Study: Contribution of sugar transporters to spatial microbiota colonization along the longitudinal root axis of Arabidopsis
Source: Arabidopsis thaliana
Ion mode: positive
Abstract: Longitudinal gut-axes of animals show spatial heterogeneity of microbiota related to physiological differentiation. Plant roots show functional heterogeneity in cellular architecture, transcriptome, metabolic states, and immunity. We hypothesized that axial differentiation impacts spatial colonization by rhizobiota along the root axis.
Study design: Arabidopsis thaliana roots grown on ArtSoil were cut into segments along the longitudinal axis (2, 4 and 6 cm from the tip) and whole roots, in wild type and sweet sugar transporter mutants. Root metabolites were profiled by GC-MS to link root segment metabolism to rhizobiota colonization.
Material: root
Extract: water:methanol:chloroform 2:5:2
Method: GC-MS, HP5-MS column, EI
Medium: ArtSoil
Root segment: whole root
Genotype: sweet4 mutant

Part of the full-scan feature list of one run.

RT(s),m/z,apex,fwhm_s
723,239.0,3.4e4,1
731,156.1,6.6e4,2
731,129.1,2.2e4,2
731,246.1,4.6e5,2
731,73.1,1.3e5,2
731,128.1,8.6e4,2
731,230.1,4.7e4,2
731,348.2,3.5e4,2
731,84.0,2.6e4,2
731,218.1,2.2e4,2
737,218.1,6.3e4,2
737,192.1,4.2e4,2
737,96.1,2.8e4,2
750,355.1,3.9e4,2
760,73.1,2.0e5,2
760,231.1,1.9e5,2
760,116.1,1.8e5,2
760,132.1,1.0e5,2
760,188.1,9.0e4,2
760,141.1,7.2e4,2
760,218.1,4.1e4,2
760,131.0,3.9e4,2
760,117.1,3.9e4,2
760,202.0,3.3e4,2
760,100.0,3.2e4,2
760,258.1,3.0e4,2
760,74.1,2.7e4,2
760,133.0,2.5e4,2
760,159.1,2.5e4,2
769,103.0,2.6e4,2
769,217.1,2.6e4,2
772,173.1,9.9e4,2
772,156.1,6.8e4,2
772,155.1,5.3e4,2
774,268.1,4.6e4,2
774,199.1,7.2e4,1
775,277.2,2.7e4,2
778,84.1,3.0e4,2
778,156.1,2.3e4,2
781,100.1,1.1e5,2
781,113.1,3.2e4,2
781,114.1,2.7e4,2
782,204.1,1.3e5,2
782,217.1,1.2e5,1
782,73.1,1.1e5,2
782,333.2,3.4e4,1
782,191.1,2.5e4,2
782,129.0,2.1e4,2
783,260.1,2.2e4,2
795,203.1,4.1e4,2
795,217.1,2.2e5,2
795,73.1,1.8e5,2
795,205.1,1.2e5,2
795,319.1,1.1e5,2
795,103.0,8.1e4,2
795,307.1,7.0e4,2
795,218.1,6.0e4,2
795,189.1,4.6e4,2
795,204.1,4.5e4,2
795,227.1,4.1e4,2
795,219.1,2.5e4,2
795,191.1,2.2e4,2
795,317.2,2.2e4,2
795,133.0,2.2e4,2
795,277.1,2.1e4,2
796,129.1,6.3e4,2
796,117.0,3.6e4,2
796,156.1,3.3e4,2
796,130.0,2.3e4,3
796,186.1,1.5e5,2
796,155.0,1.4e5,2
796,128.0,8.7e4,2
796,171.0,5.5e4,2
796,146.0,4.3e4,2
796,101.0,3.4e4,2
796,127.0,2.7e4,3
796,77.0,2.4e4,3
811,243.1,2.2e4,2
811,217.1,6.8e4,2
811,292.1,3.2e4,2
811,205.1,5.8e4,2
811,333.1,3.9e4,2
811,103.0,2.8e4,3
812,357.1,8.8e4,1
812,315.1,2.7e4,2
812,299.1,9.2e4,2
814,156.1,1.3e6,2
814,155.1,5.1e5,2
814,73.1,4.9e5,2
814,245.1,4.3e5,2
814,203.1,1.7e5,2
814,75.0,1.4e5,2
814,347.2,1.2e5,2
814,128.1,9.6e4,2
814,131.1,9.4e4,2
814,229.1,7.2e4,2
814,145.1,6.6e4,2
814,74.1,6.4e4,2
814,114.1,4.9e4,2
814,204.1,4.7e4,2
814,100.1,4.4e4,2
814,227.1,4.3e4,2
814,230.1,4.1e4,2
814,126.1,4.1e4,2
814,139.1,3.9e4,2
814,273.1,3.6e4,2
814,116.0,3.5e4,2
814,142.1,3.4e4,2
814,130.1,3.2e4,2
814,115.0,3.1e4,2
814,188.1,2.9e4,2
814,132.0,2.7e4,2
814,216.1,2.5e4,2
814,147.1,3.5e5,5
814,133.0,4.8e4,2
814,362.2,4.0e4,2
814,301.1,3.5e4,2
814,257.1,3.4e4,2
814,129.1,3.3e4,2
814,218.1,1.2e5,2
814,232.1,5.5e4,2
814,217.1,4.1e5,1
814,219.1,4.7e4,2
814,191.1,2.5e4,2
815,450.2,3.7e4,1
815,305.1,2.4e4,1
817,292.1,2.4e4,2
825,292.1,3.0e4,2
833,429.1,2.3e4,2
838,191.1,4.6e4,2
838,204.1,9.6e4,1
838,217.1,2.1e4,2
841,273.1,2.1e5,2
841,73.1,1.1e5,3
841,347.1,5.2e4,2
841,375.1,4.9e4,2
841,363.1,4.8e4,2
841,211.0,2.7e4,2
841,465.2,2.3e4,2
846,217.1,2.3e4,2
857,173.0,1.0e5,2
857,157.0,7.3e4,2
857,129.0,2.8e4,2
857,73.1,1.5e5,2
857,316.1,6.5e4,2
859,245.1,5.4e4,4
862,264.1,2.2e4,2
864,245.1,4.6e4,2
866,228.1,3.4e4,2
870,173.1,2.5e4,2
872,103.0,6.1e4,2
872,217.1,8.5e4,2
872,307.2,6.5e4,2
875,205.1,5.8e4,2
875,275.1,3.6e4,2
875,219.1,2.8e4,2
875,292.1,2.7e4,2
875,247.1,2.6e4,2
875,217.1,8.8e4,3
875,157.1,2.6e4,2
876,133.0,2.8e4,2
876,204.1,2.3e4,2
876,331.2,6.2e5,1
876,73.1,4.5e5,2
876,188.1,2.1e5,2
876,187.1,1.6e5,2
876,243.1,1.4e5,2
876,189.1,1.2e5,2
876,100.0,1.0e5,2
876,201.1,8.3e4,2
876,261.1,7.9e4,2
876,146.1,5.8e4,2
876,171.1,5.5e4,2
876,173.1,4.8e4,2
876,356.2,4.5e4,1
876,131.0,3.5e4,2
876,130.0,3.4e4,2
876,258.1,3.3e4,2
876,190.1,3.2e4,2
876,174.1,2.9e4,2
876,172.1,2.9e4,2
876,317.1,2.8e4,2
876,202.1,2.5e4,2
876,72.1,2.4e4,2
876,116.0,2.1e4,2
876,431.2,1.8e5,1
876,446.2,1.7e5,1
876,316.1,7.4e4,1
876,357.1,5.8e4,1
876,330.2,4.3e4,1
877,103.0,5.0e4,3
877,307.1,5.7e4,2
879,518.3,4.9e4,2
879,428.2,3.1e4,2
881,191.1,1.9e5,2
881,204.1,5.3e5,3
882,295.1,2.7e4,2
885,205.1,1.8e6,2
885,73.1,1.2e6,2
885,147.1,1.1e6,2
